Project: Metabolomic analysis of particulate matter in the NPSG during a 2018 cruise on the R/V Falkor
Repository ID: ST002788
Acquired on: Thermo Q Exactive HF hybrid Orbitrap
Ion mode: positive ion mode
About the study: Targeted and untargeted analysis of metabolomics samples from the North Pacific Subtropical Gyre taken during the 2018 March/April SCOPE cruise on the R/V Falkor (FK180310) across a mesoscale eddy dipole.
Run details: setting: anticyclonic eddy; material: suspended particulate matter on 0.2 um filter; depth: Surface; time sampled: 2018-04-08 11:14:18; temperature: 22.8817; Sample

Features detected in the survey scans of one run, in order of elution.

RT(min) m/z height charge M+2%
0.09 93.022 3.6e5 - -
0.09 108.056 6.6e4 - -
0.09 100.051 4.5e4 - -
0.11 81.045 2.5e5 - -
0.13 96.081 2.8e5 - -
0.13 103.087 1.4e5 - -
0.14 568.784 3.5e5 - -
0.14 320.904 3.4e5 - -
0.14 480.857 3.4e5 - -
0.14 400.837 2.8e5 - -
0.14 354.877 2.8e5 - -
0.14 732.803 2.8e5 - -
0.14 695.851 2.7e5 - -
0.14 522.842 2.6e5 - -
0.14 466.887 2.5e5 - -
0.14 106.972 2.5e5 - -
0.14 270.894 2.4e5 - -
0.14 634.852 2.3e5 - -
0.14 334.865 2.0e5 - -
0.14 500.860 1.9e5 - -
0.14 584.841 1.8e5 - -
0.16 312.892 3.6e5 - -
0.16 186.912 3.5e5 - -
0.16 398.885 3.5e5 - -
0.16 440.838 3.4e5 - -
0.16 209.973 2.8e5 - -
0.16 816.785 2.4e5 - -
0.16 327.141 2.2e5 - -
0.16 237.110 2.1e5 - -
0.16 69.045 2.1e5 - -
0.16 325.162 1.9e5 - -
0.16 293.136 1.7e5 - -
0.16 369.189 1.7e5 - -
0.16 65.020 1.6e5 - -
0.16 227.347 1.6e5 - -
0.16 60.064 1.3e5 - -
0.16 794.805 1.2e5 - -
0.16 137.107 1.1e5 - -
0.17 164.920 3.8e5 - -
0.17 270.885 3.3e5 - -
0.17 269.136 2.9e5 - -
0.17 295.152 2.4e5 - -
0.17 267.120 2.3e5 - -
0.17 251.126 2.1e5 - -
0.17 316.212 2.0e5 - -
0.17 298.922 2.0e5 - -
0.17 341.157 2.0e5 - -
0.17 228.902 1.9e5 - -
0.17 283.115 1.9e5 - -
0.17 285.131 1.8e5 - -
0.17 252.890 1.6e5 - -
0.17 309.131 1.6e5 - -
0.17 367.173 1.4e5 - -
0.17 157.170 1.3e5 - -
0.17 360.877 1.3e5 - -
0.19 80.948 3.4e5 - -
0.19 310.877 2.4e5 - -
0.19 271.115 2.2e5 - -
0.19 390.249 1.6e5 - -
0.19 385.183 1.5e5 - -
0.20 464.844 3.5e5 - -
0.20 398.872 3.2e5 - -
0.20 94.066 3.1e5 - -
0.20 125.082 3.0e5 - -
0.20 204.913 2.1e5 - -
0.20 150.091 1.7e5 - -
0.22 311.146 2.6e5 - -
0.22 252.916 2.0e5 - -
0.22 136.112 1.8e5 - -
0.22 374.857 1.4e5 - -
0.22 228.934 1.2e5 - -
0.22 82.945 1.1e5 - -
0.22 399.199 1.1e5 - -
0.22 381.188 1.1e5 - -
0.22 398.994 1.1e5 - -
0.22 318.028 1.1e5 - -
0.22 239.089 1.0e5 - -
0.22 387.200 9.6e4 - -
0.22 400.916 7.9e4 - -
0.23 136.076 2.3e5 - -
0.23 202.922 2.2e5 - -
0.23 300.181 6.4e4 - -
0.25 104.009 2.8e5 - -
0.25 276.181 2.6e5 - -
0.25 383.204 1.1e5 - -
0.25 397.183 8.7e4 - -
0.25 357.152 8.3e4 - -
0.25 98.097 7.6e4 - -
0.26 188.942 2.1e5 - -
0.26 327.178 1.3e5 - -
0.26 191.029 7.8e4 - -
0.26 164.107 7.4e4 - -
0.28 383.168 7.5e4 - -
0.30 268.893 1.9e5 - -
0.31 108.081 1.8e5 - -
0.33 135.102 2.3e5 - -
0.33 96.045 8.0e4 - -
0.33 313.126 7.6e4 - -
0.33 530.814 7.0e4 - -
0.33 172.116 5.7e4 - -
